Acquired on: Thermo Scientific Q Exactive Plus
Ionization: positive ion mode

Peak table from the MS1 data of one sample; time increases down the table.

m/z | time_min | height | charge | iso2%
584.4362 | 14.72 | 1.2e6 | 1 | -
499.3707 | 14.72 | 1.2e6 | 2 | -
934.6657 | 14.72 | 8.8e5 | 1 | 25
311.2577 | 14.72 | 5.5e5 | - | -
452.3578 | 14.73 | 1.7e6 | 1 | -
485.3443 | 14.73 | 1.0e6 | 1 | -
804.6028 | 14.73 | 5.5e5 | 1 | -
475.3421 | 14.73 | 5.5e5 | 2 | -
399.3078 | 14.75 | 2.8e6 | 1 | -
377.3259 | 14.75 | 2.2e6 | 1 | -
540.4098 | 14.75 | 1.7e6 | 1 | -
477.3577 | 14.75 | 1.5e6 | 2 | -
385.1822 | 14.75 | 4.8e5 | - | -
436.3630 | 14.76 | 3.7e6 | 1 | -
441.3182 | 14.76 | 9.5e5 | 1 | -
455.3450 | 14.77 | 1.6e6 | 2 | -
496.3838 | 14.79 | 1.8e6 | 1 | -
848.6297 | 14.80 | 6.1e5 | 1 | -
452.3580 | 14.81 | 1.8e6 | 1 | -
282.2792 | 14.81 | 1.4e6 | 1 | -
392.3370 | 14.81 | 1.0e6 | 1 | -
542.4071 | 14.81 | 6.1e5 | 2 | -
804.6033 | 14.83 | 6.9e5 | 1 | 13
333.2997 | 14.87 | 2.6e6 | 1 | -
350.3263 | 14.87 | 2.0e6 | 1 | -
760.5777 | 14.87 | 1.5e6 | 1 | 11
256.2634 | 14.87 | 5.0e5 | - | -
234.1320 | 14.87 | 4.8e5 | 2 | -
316.2846 | 14.88 | 2.8e6 | 1 | -
355.2816 | 14.88 | 1.1e6 | 1 | -
457.3495 | 14.88 | 4.5e5 | - | -
716.5510 | 14.90 | 3.1e6 | 1 | 9
423.3942 | 14.90 | 1.0e6 | 1 | -
522.8719 | 14.91 | 8.2e5 | 2 | -
348.3107 | 14.91 | 4.8e5 | - | -
270.2790 | 14.92 | 8.1e5 | - | -
511.8810 | 14.92 | 5.7e5 | 2 | -
519.3865 | 14.94 | 1.6e6 | 2 | -
659.4807 | 14.94 | 4.9e5 | 2 | -
537.2851 | 14.94 | 4.8e5 | 1 | -
633.4539 | 14.96 | 7.2e5 | 1 | -
626.4830 | 14.99 | 4.5e5 | 1 | -
589.4279 | 15.00 | 1.0e6 | 1 | 6
556.4051 | 15.01 | 6.4e5 | 2 | -
505.3708 | 15.02 | 2.7e6 | 2 | -
504.3631 | 15.02 | 8.7e5 | 2 | -
582.4569 | 15.02 | 7.1e5 | 1 | -
507.8486 | 15.02 | 6.1e5 | 2 | -
545.4015 | 15.03 | 1.9e6 | 1 | 5
313.2735 | 15.03 | 1.1e6 | - | -
330.3000 | 15.03 | 1.1e6 | - | -
335.2553 | 15.03 | 6.3e5 | - | -
615.4546 | 15.03 | 5.7e5 | 2 | -
226.1801 | 15.03 | 4.6e5 | - | -
510.3994 | 15.05 | 5.4e5 | 1 | -
538.4305 | 15.06 | 8.1e5 | 1 | -
501.3755 | 15.07 | 2.9e6 | 1 | 6
593.4416 | 15.07 | 5.2e5 | 2 | -
490.3477 | 15.07 | 4.6e5 | 2 | -
494.4048 | 15.09 | 7.7e5 | 1 | -
457.3497 | 15.12 | 1.8e6 | 1 | 4
698.4984 | 15.12 | 7.4e5 | 1 | 12
450.3787 | 15.15 | 4.4e5 | 1 | -
308.2946 | 15.19 | 1.1e6 | 1 | -
556.5295 | 15.23 | 1.0e6 | 1 | 8
512.5031 | 15.26 | 2.4e6 | 1 | 6
408.3680 | 15.26 | 1.3e6 | 1 | 3
338.3415 | 15.26 | 7.4e5 | 1 | -
413.3234 | 15.26 | 5.1e5 | 1 | -
485.3596 | 15.27 | 2.2e6 | 1 | 6
427.3568 | 15.27 | 2.2e6 | 1 | 5
406.3289 | 15.27 | 1.9e6 | 1 | 3
384.3470 | 15.27 | 1.8e6 | 1 | 3
445.3673 | 15.27 | 1.0e6 | 1 | -
463.3778 | 15.27 | 5.0e5 | 1 | -
730.5666 | 15.29 | 5.5e5 | 1 | 12
549.4148 | 15.30 | 2.3e6 | 2 | -
548.4074 | 15.30 | 8.3e5 | 2 | -
533.3839 | 15.30 | 6.2e5 | 2 | -
534.3915 | 15.31 | 1.7e6 | 2 | -
519.3684 | 15.31 | 4.5e5 | 2 | -
110.0199 | 15.32 | 1.0e6 | - | -
686.5403 | 15.32 | 8.7e5 | 1 | 11
642.5143 | 15.36 | 9.1e5 | 1 | 8
144.9821 | 15.37 | 7.7e5 | - | -
598.4882 | 15.39 | 1.4e6 | 1 | 7
554.4622 | 15.43 | 1.9e6 | 1 | 6
510.4358 | 15.49 | 9.2e5 | 1 | 5
124.0868 | 15.51 | 7.2e5 | - | -
144.9820 | 15.51 | 6.7e5 | - | -
578.4363 | 15.70 | 7.7e5 | 2 | -
563.4131 | 15.70 | 6.9e5 | 2 | -
284.2948 | 15.76 | 1.5e6 | 1 | 2
144.9821 | 15.82 | 5.7e5 | - | -
592.4340 | 16.01 | 5.2e5 | 2 | -
621.4550 | 16.45 | 4.4e5 | 2 | -
124.0869 | 16.70 | 5.3e5 | - | -
144.9822 | 16.85 | 4.8e5 | - | -
124.0868 | 16.89 | 9.0e5 | - | -
144.9821 | 17.18 | 6.3e5 | - | -
